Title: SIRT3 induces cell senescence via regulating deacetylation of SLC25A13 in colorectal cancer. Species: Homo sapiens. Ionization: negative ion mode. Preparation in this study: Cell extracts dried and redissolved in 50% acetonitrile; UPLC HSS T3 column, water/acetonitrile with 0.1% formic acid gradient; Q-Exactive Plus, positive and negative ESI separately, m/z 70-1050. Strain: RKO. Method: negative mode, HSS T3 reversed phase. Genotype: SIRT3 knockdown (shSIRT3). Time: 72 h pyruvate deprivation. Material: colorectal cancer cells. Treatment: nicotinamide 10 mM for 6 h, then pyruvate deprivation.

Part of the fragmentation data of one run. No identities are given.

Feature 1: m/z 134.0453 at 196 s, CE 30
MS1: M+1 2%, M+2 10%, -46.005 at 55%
strong (>30%): 92.0235 134.0453
medium (5-30%): 107.0344
weak (<5%): 65.0127

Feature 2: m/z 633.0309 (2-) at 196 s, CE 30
strong (>30%): 384.9826 456.9123 606.0717 658.9836 659.9889
medium (5-30%): 96.9678 111.0181 158.9235 176.9341 272.9558 282.0373 323.0266 326.0413 328.0573 362.0034 402.9933 413.9068 415.9173 458.9134 474.9225 607.0740 660.9915

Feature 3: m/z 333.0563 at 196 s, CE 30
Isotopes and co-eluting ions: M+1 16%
strong (>30%): 88.9862 89.0226
medium (5-30%): 60.9911 61.9864 103.9183 110.0231 122.8923 148.9081 162.9243 220.9292 243.0606 333.0576
weak (<5%): 78.9571 90.0261 99.9238 106.9414 111.0177 134.9287 141.9122 164.9026 177.1837 200.0549

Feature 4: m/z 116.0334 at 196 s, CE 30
strong (>30%): 73.0277
medium (5-30%): 99.0069 99.9239 116.0334
weak (<5%): 59.0121 69.9216 71.0485 72.0437 74.0230 88.0386 98.0229

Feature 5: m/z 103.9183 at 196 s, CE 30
strong (>30%): 103.9183
medium (5-30%): 59.0120 72.9913 75.0069
weak (<5%): 72.0072 74.0229 87.9236

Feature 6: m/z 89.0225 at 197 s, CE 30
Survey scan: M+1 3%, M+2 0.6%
strong (>30%): 89.0226
medium (5-30%): 60.9914
weak (<5%): 59.0120 71.0119 87.0069

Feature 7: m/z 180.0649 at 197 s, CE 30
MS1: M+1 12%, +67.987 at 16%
strong (>30%): 163.0383 180.0648
medium (5-30%): 72.0073 92.9181 93.0327 119.0483 136.9080 164.0415
weak (<5%): 74.0230 94.0361 103.9184 106.0403 107.0487 120.0520 134.0592 135.9108 136.0749 162.0546

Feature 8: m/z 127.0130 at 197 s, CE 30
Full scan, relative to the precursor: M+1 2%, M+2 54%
strong (>30%): 127.0130
medium (5-30%): 69.0789 82.0279 83.0483 84.0435
weak (<5%): 114.0729

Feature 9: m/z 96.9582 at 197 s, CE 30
strong (>30%): 78.9572 96.9582
weak (<5%): 79.9556

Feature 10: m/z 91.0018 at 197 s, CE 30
strong (>30%): 62.9955 65.0126 71.0139

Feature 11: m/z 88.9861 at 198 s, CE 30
strong (>30%): 60.9913 88.9862
medium (5-30%): 71.0121 87.0069
weak (<5%): 59.0121

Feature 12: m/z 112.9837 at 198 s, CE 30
strong (>30%): 68.9939
medium (5-30%): 69.0327 85.0276 112.9836
weak (<5%): 55.0171 71.0117 72.0071

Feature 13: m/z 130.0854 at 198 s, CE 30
strong (>30%): 88.0385 130.0854
medium (5-30%): 87.0432
weak (<5%): 59.0122 61.9866 69.0328 85.0642 86.0593 89.0419 113.0224

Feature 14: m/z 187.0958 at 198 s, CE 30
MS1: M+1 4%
strong (>30%): 125.0953 141.8663 159.8770 187.0958
medium (5-30%): 59.0121 61.9866 99.9239 102.0541 126.0987 128.0334
weak (<5%): 78.9570 87.9233 97.0638 100.9315 115.9186 116.9264 122.8923 123.9445 130.0490 143.8969 144.0648 169.0848

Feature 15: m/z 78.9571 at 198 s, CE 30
strong (>30%): 78.9572
weak (<5%): 63.9607 71.0131

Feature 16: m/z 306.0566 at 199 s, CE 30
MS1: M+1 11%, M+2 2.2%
strong (>30%): 61.9866
weak (<5%): 128.0338 143.0441

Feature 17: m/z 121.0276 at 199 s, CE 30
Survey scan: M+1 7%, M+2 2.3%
strong (>30%): 121.0276
medium (5-30%): 94.0279
weak (<5%): 61.9865 66.0330 93.0326 108.0196

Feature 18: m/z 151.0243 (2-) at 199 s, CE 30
strong (>30%): 151.0243
medium (5-30%): 67.4968 108.0184
weak (<5%): 59.0120 66.0331 71.0120 78.9841 80.0485 82.0281 89.0224 96.0435 96.8364 101.0223 103.9181 107.0482 108.0438 109.0151 109.0386 123.0432 124.0386 126.0289 136.0150

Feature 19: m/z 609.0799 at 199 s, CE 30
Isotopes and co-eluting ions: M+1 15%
strong (>30%): 78.9571 158.9235 609.0797
medium (5-30%): 80.9615 96.9677 111.0180 160.9277 176.9343 272.9555 273.9591 274.9613 282.0374 283.0400 284.0431 285.0457 364.0090 384.9815 385.9837 386.9861 387.9906 404.9985 406.0011

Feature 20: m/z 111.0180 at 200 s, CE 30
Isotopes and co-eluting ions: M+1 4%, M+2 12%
strong (>30%): 111.0181
weak (<5%): 67.0282 68.0122 78.9574 83.0122

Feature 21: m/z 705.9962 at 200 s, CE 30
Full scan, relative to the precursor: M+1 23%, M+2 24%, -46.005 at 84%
strong (>30%): 413.9071 456.9124 474.9226 659.9899
medium (5-30%): 78.9572 230.8539 248.8649 262.9142 272.8640 344.8855 457.9149 475.9327 488.9021 660.9940
weak (<5%): 62.0940 286.8812 302.8761 369.9176 395.8972 431.9170 438.9003 456.8477

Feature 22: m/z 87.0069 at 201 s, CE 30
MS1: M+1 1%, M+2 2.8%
strong (>30%): 87.0069
weak (<5%): 54.3344 54.6642 59.0120 59.9833 69.3482 69.3517

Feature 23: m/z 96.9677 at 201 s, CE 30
strong (>30%): 78.9572
medium (5-30%): 96.9678
weak (<5%): 79.9555

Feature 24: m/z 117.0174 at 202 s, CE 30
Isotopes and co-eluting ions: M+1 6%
strong (>30%): 73.0277
medium (5-30%): 74.0229 99.0069 99.9239 117.0174
weak (<5%): 59.0121 71.0484 72.0072 74.0310 100.9241

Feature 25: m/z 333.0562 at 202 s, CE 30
strong (>30%): 88.9862 89.0226
medium (5-30%): 148.9081 162.9234 220.9294 243.0612
weak (<5%): 60.9913 61.9865 78.9571 89.9897 90.0262 103.9182 110.0227 111.0183 122.8923 130.0490 174.9229 190.9190 200.0550 221.9318

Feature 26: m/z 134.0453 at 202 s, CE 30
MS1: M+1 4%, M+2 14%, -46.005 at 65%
strong (>30%): 92.0235 134.0453
medium (5-30%): 107.0343
weak (<5%): 65.0126

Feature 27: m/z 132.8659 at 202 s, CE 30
strong (>30%): 132.8659
medium (5-30%): 107.0344
weak (<5%): 71.0118 92.0234 115.0020

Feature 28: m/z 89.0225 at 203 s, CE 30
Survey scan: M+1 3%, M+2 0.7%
strong (>30%): 89.0225
medium (5-30%): 60.9913
weak (<5%): 71.0120 87.0068

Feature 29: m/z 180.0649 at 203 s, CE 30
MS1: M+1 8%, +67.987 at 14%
strong (>30%): 163.0382 180.0649
medium (5-30%): 72.0073 92.9180 93.0327 119.0483
weak (<5%): 74.0228 87.9235 103.9184 106.0408 107.0483 120.0517 134.0595 135.9112 136.0750 136.9078 162.0544 164.0414

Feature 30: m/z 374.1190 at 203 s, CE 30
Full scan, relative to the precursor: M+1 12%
strong (>30%): 88.0385 130.0491
medium (5-30%): 217.9423 243.0612
weak (<5%): 110.0228 111.0181 118.8979 131.0527 200.0552 329.9712
